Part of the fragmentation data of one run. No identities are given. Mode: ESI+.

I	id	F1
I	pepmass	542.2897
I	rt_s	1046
357.2045 [100]  297.1841 [92]  375.2142 [56]  205.0858 [39]  298.1841 [30]  507.2846 [25]  315.1990 [24]  358.2087 [22]  376.2254 [20]  105.0692 [20]
447.2495 [15]  241.1575 [14]  269.1965 [13]  447.2951 [13]

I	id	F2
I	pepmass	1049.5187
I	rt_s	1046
507.2726 [100]  525.2865 [78]  508.2758 [34]  526.2839 [30]  527.2974 [6]  509.2755 [6]  375.2217 [5]  357.2034 [4]  525.4606 [3]  375.3048 [2]

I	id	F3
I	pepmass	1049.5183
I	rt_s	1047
525.2783 [100]  507.2724 [94]  526.2831 [35]  508.2799 [28]  509.2871 [6]  375.2225 [6]  357.2066 [5]  527.2951 [3]  447.2447 [2]  375.2939 [2]
509.3940 [2]

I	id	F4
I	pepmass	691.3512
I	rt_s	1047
359.1842 [100]  360.1911 [46]  329.1747 [44]  361.2001 [24]  330.1811 [12]  659.3805 [10]  661.3530 [9]  674.3793 [9]  659.3330 [8]  328.2078 [7]
673.3611 [7]  642.3614 [7]  674.2849 [7]  361.2739 [6]

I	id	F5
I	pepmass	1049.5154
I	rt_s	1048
507.2706 [100]  525.2833 [88]  526.2887 [30]  508.2773 [25]  527.2968 [7]  375.2183 [6]  357.1999 [4]  509.3090 [3]  376.2234 [3]  509.2595 [3]
297.1813 [2]  315.1942 [2]  447.2643 [2]

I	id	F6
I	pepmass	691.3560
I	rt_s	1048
359.1814 [100]  329.1725 [55]  360.1837 [40]  361.1931 [22]  673.3757 [20]  659.3487 [11]  641.3519 [9]  362.1990 [8]  330.1803 [8]  313.1911 [6]
674.3419 [6]  343.2021 [6]  331.1810 [6]  385.1989 [6]

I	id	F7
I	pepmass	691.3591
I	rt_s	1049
359.1899 [100]  329.1723 [52]  360.1884 [47]  361.1938 [26]  641.3547 [16]  674.3717 [13]  330.1776 [11]  313.1742 [10]  691.3593 [9]  659.3524 [9]
385.1967 [6]  660.3416 [6]  160.0683 [5]  228.1116 [5]

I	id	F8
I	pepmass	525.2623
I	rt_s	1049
297.1844 [100]  357.2064 [50]  105.0695 [49]  205.0859 [43]  375.2149 [35]  315.1967 [27]  298.1849 [23]  227.1459 [15]  358.2065 [13]  133.0639 [13]
241.1225 [12]  229.1174 [11]  241.1510 [11]  376.2236 [11]

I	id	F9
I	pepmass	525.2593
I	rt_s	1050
297.1860 [100]  357.2046 [61]  105.0694 [51]  205.0879 [39]  315.1971 [30]  375.2151 [29]  298.1919 [20]  241.1534 [17]  241.1246 [17]  358.2112 [16]
376.2204 [13]  133.0637 [12]  231.0945 [12]  316.1923 [11]

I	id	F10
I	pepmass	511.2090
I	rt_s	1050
147.0438 [100]  493.2197 [64]  494.2263 [29]  105.0332 [23]  131.0478 [14]  329.1731 [11]  148.0439 [10]  184.0724 [10]  495.2356 [7]  201.1500 [5]
434.1949 [5]  365.1118 [5]  511.2104 [5]  284.1796 [4]

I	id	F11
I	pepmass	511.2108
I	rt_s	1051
147.0449 [100]  493.2219 [90]  494.2165 [27]  329.1677 [15]  347.2054 [11]  148.0455 [11]  105.0330 [10]  433.1808 [8]  495.1959 [6]  131.0470 [6]
219.0667 [6]  365.1079 [6]  221.0870 [6]  179.0904 [5]

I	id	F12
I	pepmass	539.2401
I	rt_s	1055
131.0480 [100]  313.1772 [15]  103.0551 [10]  297.1817 [9]  132.0507 [8]  109.1049 [8]  375.2184 [6]  163.0515 [6]  373.2000 [6]  89.0427 [5]
221.0770 [5]

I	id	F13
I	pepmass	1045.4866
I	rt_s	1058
523.2668 [100]  505.2566 [56]  524.2693 [32]  506.2596 [20]  131.0504 [9]  357.2046 [5]  525.2706 [4]  375.2083 [4]  507.2660 [3]

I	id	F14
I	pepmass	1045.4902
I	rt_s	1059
523.2673 [100]  505.2552 [54]  524.2709 [30]  506.2576 [19]  131.0483 [13]  525.2737 [5]  375.2150 [4]  357.2020 [3]  507.2621 [3]  445.2319 [2]

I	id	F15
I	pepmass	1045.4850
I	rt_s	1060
523.2663 [100]  505.2569 [60]  524.2698 [31]  506.2587 [17]  131.0489 [10]  525.2698 [5]  375.2130 [4]  357.2128 [4]  507.2638 [3]

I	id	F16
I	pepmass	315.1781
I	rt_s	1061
109.1007 [100]  67.0530 [18]  207.1011 [12]  231.0975 [9]  81.0690 [7]  110.1039 [6]  189.0883 [5]  167.0721 [3]  187.1058 [2]  107.0814 [2]

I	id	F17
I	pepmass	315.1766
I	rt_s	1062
109.1007 [100]  67.0545 [24]  110.1050 [12]  207.1027 [10]  81.0687 [10]  189.0914 [5]  231.1001 [3]  161.0927 [2]  107.1191 [2]  246.1707 [2]
93.0731 [2]  245.1132 [2]  159.0824 [2]  208.1049 [2]

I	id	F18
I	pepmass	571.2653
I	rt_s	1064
163.0739 [100]  135.0796 [69]  163.0376 [26]  313.1777 [26]  221.0802 [23]  203.0686 [22]  493.2558 [16]  373.1993 [16]  331.1913 [15]  107.0484 [13]
494.2590 [12]  117.0668 [12]  145.0614 [12]  391.1996 [10]

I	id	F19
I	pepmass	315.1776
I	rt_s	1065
109.1009 [100]  67.0538 [17]  207.1025 [15]  110.1036 [9]  81.0694 [6]  189.0900 [4]  231.1031 [4]  161.0999 [3]  69.0687 [2]

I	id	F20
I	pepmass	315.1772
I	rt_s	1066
109.1010 [100]  67.0547 [15]  207.1007 [14]  110.1040 [9]  81.0689 [8]  189.0959 [5]  231.1005 [4]  161.0936 [3]  245.1188 [2]

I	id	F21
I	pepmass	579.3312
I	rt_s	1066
313.1793 [100]  331.1892 [48]  483.2990 [46]  501.3227 [33]  203.0683 [30]  314.1825 [22]  221.0811 [21]  502.3276 [20]  373.2015 [12]  391.2067 [9]
484.3105 [8]  503.3258 [6]  153.1267 [5]  332.1952 [5]

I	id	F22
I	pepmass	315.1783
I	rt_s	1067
109.1005 [100]  67.0547 [18]  207.1014 [12]  110.1043 [8]  81.0701 [8]  189.0891 [6]  231.1018 [4]  208.1050 [3]  69.0682 [2]

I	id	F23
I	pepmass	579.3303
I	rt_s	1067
313.1780 [100]  501.3174 [39]  331.1891 [39]  483.3063 [25]  203.0679 [24]  314.1824 [21]  221.0800 [16]  502.3149 [12]  373.1991 [11]  484.3101 [9]
257.1120 [6]  332.1978 [5]  207.0649 [5]  391.2019 [4]

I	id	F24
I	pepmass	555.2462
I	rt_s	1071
163.0387 [100]  149.0931 [18]  164.0395 [10]  297.1874 [9]  107.0471 [9]  329.2229 [7]  147.0418 [7]  313.1716 [7]  221.0799 [7]  340.3264 [6]
538.6082 [6]  357.2027 [5]  109.1061 [5]  105.0382 [5]

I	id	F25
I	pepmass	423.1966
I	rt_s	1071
105.0344 [100]  109.1001 [91]  301.1777 [82]  193.0849 [78]  231.1109 [34]  217.0873 [34]  123.0441 [25]  245.1144 [25]  67.0534 [25]  302.1783 [21]
205.0864 [18]  191.0700 [16]  201.0806 [15]  233.1149 [15]

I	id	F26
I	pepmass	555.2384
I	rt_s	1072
163.0386 [100]  149.0928 [12]  164.0391 [12]  355.1763 [6]  297.1747 [6]  107.0491 [6]  331.1838 [5]  461.2383 [5]  344.2209 [5]  165.1002 [4]
205.0791 [4]  315.1928 [4]

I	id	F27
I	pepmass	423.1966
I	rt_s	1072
105.0316 [100]  193.0877 [97]  109.1006 [60]  301.1790 [49]  217.0861 [31]  123.0434 [26]  231.1031 [26]  194.0880 [17]  67.0543 [16]  218.0900 [15]
245.1189 [13]  283.1652 [13]  205.0779 [12]  246.1175 [11]

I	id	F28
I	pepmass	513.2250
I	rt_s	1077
105.0339 [100]  435.2145 [21]  313.1806 [18]  221.0787 [14]  373.2072 [12]  106.0394 [7]  331.1839 [6]  123.0442 [6]  203.0876 [5]  203.0573 [5]
314.1649 [5]  225.1158 [5]  391.2286 [5]  373.2702 [5]

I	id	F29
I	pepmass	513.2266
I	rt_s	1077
105.0325 [100]  313.1729 [17]  435.2172 [16]  373.1999 [12]  221.0833 [9]  314.1764 [8]  436.2182 [7]  331.1896 [7]  106.0372 [6]  391.2163 [5]
222.0865 [5]  257.1178 [4]  77.0354 [4]  332.1906 [4]

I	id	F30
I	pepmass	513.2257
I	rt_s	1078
105.0330 [100]  313.1782 [25]  435.2137 [20]  221.0796 [14]  373.1989 [11]  436.2221 [7]  106.0367 [7]  331.1873 [7]  314.1793 [6]  203.0695 [5]
123.0403 [4]  391.2084 [4]  495.2382 [4]  257.1163 [3]

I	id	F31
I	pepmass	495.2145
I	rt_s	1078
105.0322 [100]  313.1749 [21]  203.0726 [12]  106.0357 [8]  257.1106 [8]  331.1921 [7]  77.0378 [6]  221.0853 [6]  184.1078 [5]  373.2189 [5]
178.0894 [5]  304.1933 [5]

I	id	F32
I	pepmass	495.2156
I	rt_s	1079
105.0331 [100]  313.1768 [11]  106.0328 [10]  203.0732 [4]  257.1486 [4]  331.1994 [4]  234.1777 [4]  123.0608 [3]  295.1722 [3]  243.1261 [3]
77.0393 [3]  221.0823 [3]  242.1246 [3]  217.1246 [3]

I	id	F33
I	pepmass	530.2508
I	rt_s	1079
105.0330 [100]  435.2201 [31]  313.1759 [30]  495.2295 [29]  373.1923 [27]  496.2396 [16]  221.0800 [16]  436.2251 [15]  314.1819 [14]  391.2094 [14]
453.2115 [11]  331.1902 [10]  374.2078 [8]  451.2139 [7]

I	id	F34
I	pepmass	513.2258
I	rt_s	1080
105.0333 [100]  313.1785 [27]  435.2148 [20]  373.1994 [12]  221.0815 [11]  203.0693 [8]  106.0364 [8]  331.1898 [8]  436.2205 [7]  314.1843 [5]
123.0443 [4]  391.2086 [4]  257.1161 [4]  495.2411 [3]

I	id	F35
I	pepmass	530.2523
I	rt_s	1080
105.0332 [100]  313.1774 [38]  435.2145 [35]  373.1977 [31]  221.0779 [21]  495.2391 [21]  391.2000 [14]  331.1870 [14]  374.2014 [13]  436.2107 [13]
314.1801 [11]  451.2033 [11]  496.2428 [8]  106.0360 [7]

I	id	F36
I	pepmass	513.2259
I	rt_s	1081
105.0331 [100]  313.1781 [25]  435.2148 [20]  221.0811 [13]  373.1990 [12]  203.0687 [7]  331.1888 [7]  106.0368 [6]  436.2163 [6]  314.1829 [5]
257.1166 [4]  391.2115 [4]  77.0384 [3]  374.2025 [3]

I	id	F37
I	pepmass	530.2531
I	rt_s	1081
105.0330 [100]  313.1797 [43]  435.2213 [32]  373.1952 [32]  495.2250 [29]  331.1882 [18]  221.0779 [18]  106.0376 [18]  436.2187 [15]  451.2268 [14]
203.0668 [12]  453.2118 [9]  496.2328 [9]  374.2024 [9]

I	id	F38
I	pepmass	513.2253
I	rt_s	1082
105.0332 [100]  313.1791 [26]  435.2147 [22]  373.1980 [11]  221.0798 [11]  203.0704 [7]  106.0362 [6]  331.1902 [6]  436.2201 [5]  314.1834 [5]
257.1172 [4]  391.2093 [4]  495.2396 [4]  77.0385 [3]

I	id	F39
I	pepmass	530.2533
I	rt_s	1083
105.0325 [100]  435.2198 [43]  313.1790 [38]  451.2378 [34]  373.1967 [20]  452.2506 [19]  495.2419 [17]  221.0759 [17]  391.2000 [11]  203.0716 [11]
314.1851 [10]  331.1874 [10]  436.2172 [9]  496.2639 [9]

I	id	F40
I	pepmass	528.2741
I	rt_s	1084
451.2489 [100]  105.0328 [68]  435.2173 [42]  452.2487 [40]  495.2318 [31]  313.1771 [25]  373.2030 [21]  301.1798 [19]  453.2403 [11]  193.0929 [10]
314.1829 [9]  221.0835 [8]  436.2190 [7]  331.1986 [7]

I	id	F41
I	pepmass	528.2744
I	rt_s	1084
451.2468 [100]  105.0333 [50]  452.2488 [41]  435.2165 [27]  313.1789 [23]  301.1812 [22]  373.1981 [14]  193.0822 [14]  495.2373 [13]  331.1942 [6]
433.2087 [6]  449.1880 [6]  453.2403 [6]  95.0450 [5]

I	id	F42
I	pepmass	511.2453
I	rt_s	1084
105.0331 [100]  435.2141 [28]  313.1769 [27]  451.2478 [14]  373.2005 [12]  221.0801 [10]  331.1828 [10]  203.0662 [8]  301.1794 [6]  106.0362 [6]
391.2066 [5]  193.0827 [5]  436.2160 [4]  257.1153 [4]

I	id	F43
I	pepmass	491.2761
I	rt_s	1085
297.1850 [100]  205.0831 [64]  357.2044 [56]  315.1949 [47]  99.0805 [25]  375.2123 [23]  298.1871 [22]  358.2059 [20]  241.1520 [19]  229.1214 [19]
227.1454 [16]  191.0708 [16]  377.3991 [11]  231.1001 [10]

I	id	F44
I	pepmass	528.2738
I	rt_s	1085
451.2455 [100]  105.0319 [36]  452.2525 [29]  313.1766 [19]  301.1812 [16]  193.0835 [14]  373.1959 [12]  435.2168 [11]  109.0975 [8]  495.2324 [7]
453.2441 [7]  302.1787 [5]  391.2028 [4]  331.1830 [4]

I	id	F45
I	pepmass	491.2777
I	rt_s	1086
297.1825 [100]  357.2050 [78]  205.0859 [69]  375.2111 [42]  315.1926 [33]  298.1857 [32]  99.0805 [28]  241.1566 [21]  227.1400 [20]  241.1203 [19]
358.2087 [14]  191.0653 [13]  231.1041 [13]  189.0892 [12]

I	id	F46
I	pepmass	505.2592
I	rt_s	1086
97.0647 [100]  221.0809 [57]  427.2454 [39]  313.1765 [37]  331.1943 [33]  69.0691 [27]  287.2003 [27]  357.2053 [24]  373.2062 [17]  299.1311 [16]
314.1823 [14]  203.0668 [14]  428.2468 [13]  297.1828 [13]

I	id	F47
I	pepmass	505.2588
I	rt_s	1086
97.0643 [100]  221.0806 [56]  313.1764 [43]  331.1887 [31]  427.2458 [25]  69.0688 [19]  203.0678 [17]  287.2038 [16]  373.2029 [15]  297.1830 [14]
357.2043 [12]  207.0662 [12]  299.1227 [11]  428.2520 [11]

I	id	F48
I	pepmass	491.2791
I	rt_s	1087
297.1860 [100]  357.2045 [64]  205.0865 [64]  375.2158 [37]  315.1974 [37]  298.1855 [26]  99.0792 [24]  358.2112 [20]  241.1204 [18]  241.1564 [18]
227.1433 [17]  191.0686 [14]  255.1698 [14]  71.0862 [13]

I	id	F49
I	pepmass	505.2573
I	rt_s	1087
97.0651 [100]  221.0797 [53]  313.1789 [51]  331.1898 [33]  427.2467 [31]  287.2004 [18]  299.1259 [15]  373.1988 [14]  69.0705 [12]  314.1811 [12]
428.2551 [10]  207.0632 [9]  203.0710 [9]  391.2074 [8]

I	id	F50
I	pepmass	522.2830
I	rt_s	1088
97.0648 [100]  427.2452 [71]  313.1839 [52]  221.0797 [47]  331.1837 [46]  373.2002 [23]  287.1996 [21]  131.0513 [21]  487.2573 [21]  69.0707 [19]
391.2168 [16]  428.2506 [16]  409.2401 [13]  332.1847 [12]

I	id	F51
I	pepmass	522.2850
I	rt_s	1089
97.0649 [100]  427.2405 [58]  313.1782 [39]  331.1920 [32]  221.0819 [30]  373.1963 [27]  427.3055 [19]  428.2525 [18]  287.2029 [18]  487.2686 [17]
409.2315 [12]  314.1842 [11]  69.0686 [10]  332.1942 [9]

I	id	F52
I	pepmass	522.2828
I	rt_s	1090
97.0646 [100]  427.2418 [52]  221.0792 [49]  331.1874 [38]  313.1794 [34]  373.2010 [24]  287.1943 [24]  428.2480 [23]  391.2112 [15]  69.0699 [13]
487.2628 [12]  317.1446 [11]  409.2408 [10]  131.0475 [9]

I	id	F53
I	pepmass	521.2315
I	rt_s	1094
131.0496 [100]  97.0646 [22]  221.0781 [17]  427.2413 [16]  331.1930 [14]  313.1787 [13]  427.3236 [11]  373.1978 [10]  317.1227 [8]  103.0565 [7]
391.1961 [6]  144.0998 [6]  203.0729 [6]  69.0696 [6]

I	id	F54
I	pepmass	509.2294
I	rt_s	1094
131.0484 [100]  449.2314 [61]  301.1795 [54]  450.2362 [16]  132.0516 [13]  109.1014 [13]  302.1803 [11]  149.0606 [10]  193.0872 [8]  450.2964 [8]
245.1138 [7]  451.2507 [6]  217.0867 [6]  313.1776 [6]

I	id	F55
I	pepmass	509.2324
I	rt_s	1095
131.0492 [100]  449.2307 [54]  301.1775 [52]  450.2287 [17]  132.0504 [14]  193.0856 [12]  302.1790 [11]  109.1003 [11]  231.1001 [8]  217.0826 [8]
149.0572 [7]  319.1868 [6]  103.0520 [5]  205.0866 [4]

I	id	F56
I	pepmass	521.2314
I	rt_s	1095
131.0486 [100]  313.1829 [17]  427.2430 [15]  103.0519 [14]  331.1918 [13]  132.0482 [12]  221.0818 [9]  97.0662 [9]  373.1989 [7]  391.2157 [6]
332.1912 [5]  313.2322 [5]  427.3845 [5]  257.1194 [5]

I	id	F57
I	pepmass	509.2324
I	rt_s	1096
131.0495 [100]  449.2309 [53]  301.1790 [50]  450.2329 [19]  193.0843 [16]  109.1033 [12]  132.0520 [11]  302.1718 [11]  217.0839 [8]  231.0988 [8]
149.0585 [7]  283.1671 [6]  205.0900 [4]  319.1881 [4]

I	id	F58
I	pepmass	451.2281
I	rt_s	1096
193.0832 [100]  301.1785 [96]  109.1020 [69]  105.0718 [48]  231.1036 [45]  131.0497 [40]  302.1894 [29]  217.0840 [29]  217.1200 [23]  133.0638 [22]
194.0878 [18]  319.1877 [17]  283.1602 [15]  218.0890 [14]

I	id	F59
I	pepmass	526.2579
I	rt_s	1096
449.2301 [100]  131.0500 [95]  301.1802 [36]  450.2368 [32]  132.0530 [15]  451.2379 [13]  193.0840 [11]  109.1038 [9]  103.0548 [8]  283.1649 [6]
163.0396 [5]  319.2069 [5]  149.0591 [5]  219.1121 [4]

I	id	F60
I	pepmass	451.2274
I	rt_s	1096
301.1797 [100]  109.1012 [99]  193.0869 [94]  105.0691 [44]  131.0482 [36]  231.0997 [30]  302.1809 [27]  217.0874 [26]  245.1179 [23]  67.0526 [20]
133.0626 [18]  205.0840 [17]  283.1702 [16]  191.0668 [16]

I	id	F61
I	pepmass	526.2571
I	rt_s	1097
449.2310 [100]  131.0478 [77]  450.2377 [42]  301.1758 [39]  149.0583 [12]  193.0854 [10]  231.1036 [8]  451.2463 [7]  302.1870 [7]  132.0542 [7]
109.0999 [7]  217.0865 [5]  205.0787 [5]  319.1946 [5]

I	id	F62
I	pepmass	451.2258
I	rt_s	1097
193.0853 [100]  301.1789 [83]  109.1006 [64]  105.0706 [44]  131.0471 [33]  217.0832 [32]  231.1000 [31]  283.1634 [18]  302.1798 [16]  245.1211 [14]
319.1941 [14]  133.0629 [14]  205.0818 [13]  194.0930 [12]

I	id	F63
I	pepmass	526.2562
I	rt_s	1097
449.2295 [100]  131.0491 [77]  301.1778 [50]  450.2330 [40]  132.0518 [12]  451.2300 [9]  302.1760 [9]  109.1011 [6]  302.2124 [6]  217.0845 [6]
245.1153 [5]  283.1766 [5]  317.1752 [4]  103.0577 [4]

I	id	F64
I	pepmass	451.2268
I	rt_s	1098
193.0841 [100]  301.1783 [91]  109.1004 [74]  105.0696 [42]  131.0456 [32]  231.1018 [25]  217.0878 [24]  133.0619 [22]  302.1860 [18]  245.1137 [14]
191.0713 [13]  67.0525 [13]  319.2010 [12]  219.0974 [12]

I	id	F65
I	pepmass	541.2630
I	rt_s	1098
131.0489 [100]  132.0524 [16]  313.1774 [12]  221.0813 [11]  103.0554 [9]  331.1875 [6]  257.1125 [5]  373.1964 [5]  105.0702 [4]  463.2486 [4]
314.1832 [4]  207.0625 [3]  461.2387 [3]  315.1863 [3]

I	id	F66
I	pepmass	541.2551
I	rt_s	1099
131.0483 [100]  313.1801 [39]  221.0796 [29]  105.0695 [25]  331.1874 [22]  373.1970 [20]  132.0500 [19]  463.2460 [16]  133.0646 [12]  314.1821 [8]
103.0536 [8]  203.0691 [8]  391.2064 [7]  374.2039 [7]

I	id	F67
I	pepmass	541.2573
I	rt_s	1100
313.1776 [100]  221.0795 [74]  105.0693 [69]  331.1879 [65]  373.2009 [60]  131.0484 [53]  463.2444 [50]  133.0641 [28]  391.2108 [24]  332.1912 [19]
314.1814 [18]  257.1171 [17]  374.2045 [17]  203.0665 [17]

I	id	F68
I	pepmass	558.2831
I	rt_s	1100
373.1968 [100]  463.2484 [76]  221.0798 [71]  331.1871 [68]  313.1777 [67]  131.0489 [55]  523.2651 [55]  464.2486 [31]  105.0707 [30]  524.2516 [29]
391.2038 [26]  332.1881 [20]  133.0646 [19]  374.2129 [19]

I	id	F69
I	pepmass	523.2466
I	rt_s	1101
105.0693 [100]  313.1785 [66]  221.0809 [50]  131.0486 [45]  331.1936 [32]  257.1108 [20]  373.2034 [19]  449.2327 [14]  391.2091 [13]  314.1705 [12]
222.0868 [12]  203.0709 [11]  374.2071 [11]  109.0996 [10]

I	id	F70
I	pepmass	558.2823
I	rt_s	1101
373.2001 [100]  221.0820 [93]  313.1808 [87]  463.2518 [75]  331.1930 [72]  523.2686 [69]  105.0695 [65]  391.2119 [51]  374.2085 [32]  133.0631 [32]
464.2393 [28]  332.1930 [27]  131.0510 [26]  314.1859 [25]

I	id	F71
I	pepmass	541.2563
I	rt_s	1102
313.1788 [100]  221.0805 [78]  105.0699 [73]  373.2002 [65]  331.1891 [64]  463.2469 [50]  133.0644 [29]  391.2122 [22]  314.1826 [20]  464.2483 [16]
203.0691 [16]  374.2020 [15]  257.1166 [15]  332.1936 [14]

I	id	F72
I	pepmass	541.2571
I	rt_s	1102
313.1780 [100]  221.0797 [72]  105.0692 [67]  331.1883 [65]  373.1988 [62]  463.2448 [47]  133.0643 [25]  391.2084 [23]  314.1800 [20]  374.2029 [15]
332.1931 [14]  203.0684 [14]  257.1164 [13]  464.2488 [13]

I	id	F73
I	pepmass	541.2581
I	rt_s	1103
313.1782 [100]  105.0696 [74]  221.0802 [71]  331.1889 [66]  373.1993 [65]  463.2458 [51]  133.0642 [26]  391.2109 [25]  314.1813 [19]  464.2506 [16]
332.1934 [14]  374.2031 [14]  203.0699 [13]  257.1157 [13]

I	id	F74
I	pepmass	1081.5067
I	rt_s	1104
541.2719 [100]  523.2682 [68]  542.2839 [38]  524.2722 [24]  463.2568 [11]  481.2644 [11]  543.2830 [6]  525.2726 [5]  221.0800 [5]  373.2029 [4]
617.1094 [4]  482.2724 [4]

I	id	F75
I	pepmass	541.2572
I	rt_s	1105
313.1791 [100]  221.0804 [73]  105.0699 [67]  373.1997 [61]  331.1895 [61]  463.2468 [47]  133.0636 [25]  391.2096 [22]  314.1820 [21]  374.2065 [15]
257.1168 [14]  464.2510 [14]  332.1917 [12]  203.0703 [12]

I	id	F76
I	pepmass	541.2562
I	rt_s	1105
313.1795 [100]  221.0812 [68]  105.0694 [67]  373.1993 [64]  331.1892 [56]  463.2455 [47]  133.0650 [25]  391.2101 [22]  314.1818 [20]  464.2502 [15]
203.0696 [15]  257.1161 [14]  374.2042 [14]  332.1929 [13]

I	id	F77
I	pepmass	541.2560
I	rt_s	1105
313.1785 [100]  221.0804 [74]  105.0695 [73]  373.1998 [62]  331.1887 [61]  463.2466 [48]  133.0644 [24]  391.2095 [23]  314.1824 [19]  332.1909 [16]
464.2480 [15]  374.2045 [13]  257.1175 [12]  207.0639 [12]

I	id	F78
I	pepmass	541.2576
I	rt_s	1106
313.1783 [100]  221.0804 [79]  105.0696 [71]  331.1889 [68]  373.1991 [65]  463.2457 [47]  133.0644 [26]  391.2107 [22]  314.1826 [21]  464.2498 [15]
374.2019 [15]  332.1932 [14]  257.1173 [14]  203.0705 [13]

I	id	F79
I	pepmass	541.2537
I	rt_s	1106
313.1788 [100]  221.0801 [78]  331.1896 [75]  105.0701 [72]  373.2008 [64]  463.2465 [47]  133.0645 [28]  391.2092 [24]  314.1825 [22]  464.2503 [17]
257.1168 [16]  374.2063 [16]  332.1927 [15]  203.0702 [14]

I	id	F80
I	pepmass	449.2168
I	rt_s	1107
131.0488 [100]  301.1802 [25]  193.0853 [25]  231.1006 [18]  109.1015 [12]  217.0858 [10]  132.0520 [9]  103.0542 [7]  149.0591 [5]  67.0629 [4]
194.0933 [4]  245.1114 [4]  283.1715 [4]  218.0880 [4]

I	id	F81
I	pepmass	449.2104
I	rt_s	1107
131.0488 [100]  301.1792 [32]  193.0853 [19]  109.0998 [16]  132.0513 [15]  217.0837 [10]  231.1028 [9]  149.0571 [6]  302.1872 [6]  103.0533 [5]
245.1104 [4]  303.1887 [4]  218.0908 [4]  319.1884 [3]

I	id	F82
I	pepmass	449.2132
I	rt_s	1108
131.0486 [100]  301.1783 [29]  109.0991 [16]  193.0851 [16]  149.0595 [11]  132.0513 [9]  231.1005 [9]  217.0846 [8]  245.1077 [6]  302.1832 [5]
218.0911 [5]  283.1641 [4]  83.0880 [4]  255.1736 [3]

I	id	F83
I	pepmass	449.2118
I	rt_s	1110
131.0498 [100]  301.1794 [42]  193.0845 [34]  109.1007 [21]  217.0860 [21]  149.0609 [10]  231.1022 [10]  302.1835 [8]  132.0536 [8]  203.1015 [7]
245.1185 [7]  105.0706 [6]  205.0821 [6]  218.0940 [6]

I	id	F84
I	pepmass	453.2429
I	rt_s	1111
303.1948 [100]  193.0847 [31]  105.0704 [19]  304.2033 [17]  133.0623 [16]  301.1780 [12]  109.1016 [11]  451.2572 [8]  194.0909 [8]  67.0539 [7]
302.1862 [7]  217.0819 [6]  231.1012 [5]  205.0818 [5]

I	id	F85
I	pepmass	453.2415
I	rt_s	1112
303.1931 [100]  193.0844 [47]  105.0707 [23]  304.1978 [17]  109.0995 [14]  133.0652 [14]  301.1775 [13]  451.2472 [12]  302.1796 [8]  106.0717 [6]
194.0890 [5]  218.0896 [5]  219.0973 [4]  217.0888 [4]

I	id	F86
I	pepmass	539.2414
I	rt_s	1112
131.0489 [100]  313.1777 [19]  221.0810 [17]  331.1893 [13]  373.2009 [11]  132.0529 [10]  463.2462 [10]  105.0713 [9]  461.2318 [5]  103.0558 [5]
391.2063 [4]  133.0648 [4]  203.0671 [4]  257.1154 [4]

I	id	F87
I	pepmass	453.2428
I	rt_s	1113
303.1935 [100]  193.0840 [38]  105.0698 [28]  304.1969 [22]  133.0645 [17]  301.1807 [11]  109.0998 [8]  451.2430 [8]  285.1838 [5]  302.1810 [5]
217.0779 [5]  194.0884 [5]  175.0722 [4]  106.0685 [4]

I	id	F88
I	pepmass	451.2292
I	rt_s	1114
193.0868 [100]  303.1949 [58]  301.1783 [57]  109.1005 [48]  105.0697 [34]  217.0886 [25]  302.1814 [25]  231.1024 [23]  131.0469 [21]  133.0638 [17]
67.0525 [15]  319.1821 [12]  218.1005 [12]  227.1792 [11]

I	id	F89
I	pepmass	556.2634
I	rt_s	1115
131.0485 [100]  132.0530 [12]  461.2273 [11]  331.1874 [9]  221.0851 [6]  313.1810 [6]  477.2206 [6]  373.1961 [6]  103.0569 [4]  314.1848 [3]
333.1171 [3]  331.2437 [3]  391.2070 [3]  351.1227 [3]

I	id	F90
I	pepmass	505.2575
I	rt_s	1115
97.0645 [100]  313.1817 [25]  331.1883 [19]  221.0753 [17]  427.2440 [11]  98.0725 [11]  203.0656 [10]  115.0750 [8]  428.2544 [7]  314.1849 [7]
373.2065 [6]  391.2007 [6]  487.2676 [4]  222.0871 [4]

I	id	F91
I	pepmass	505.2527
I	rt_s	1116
97.0651 [100]  313.1797 [31]  221.0813 [21]  427.2553 [13]  331.1936 [12]  314.1813 [11]  428.2452 [10]  373.1982 [7]  203.0663 [7]  98.0689 [7]
374.1991 [7]  257.1470 [6]  391.2069 [5]  257.1137 [5]

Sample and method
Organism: Eremophila lehmanniana
Mass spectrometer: micrOTOF-Q II
Preparation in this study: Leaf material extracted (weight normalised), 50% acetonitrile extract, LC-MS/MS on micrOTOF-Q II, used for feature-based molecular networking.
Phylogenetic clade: h14
Material: leaf extract
Setting: southwestern temperate
Title: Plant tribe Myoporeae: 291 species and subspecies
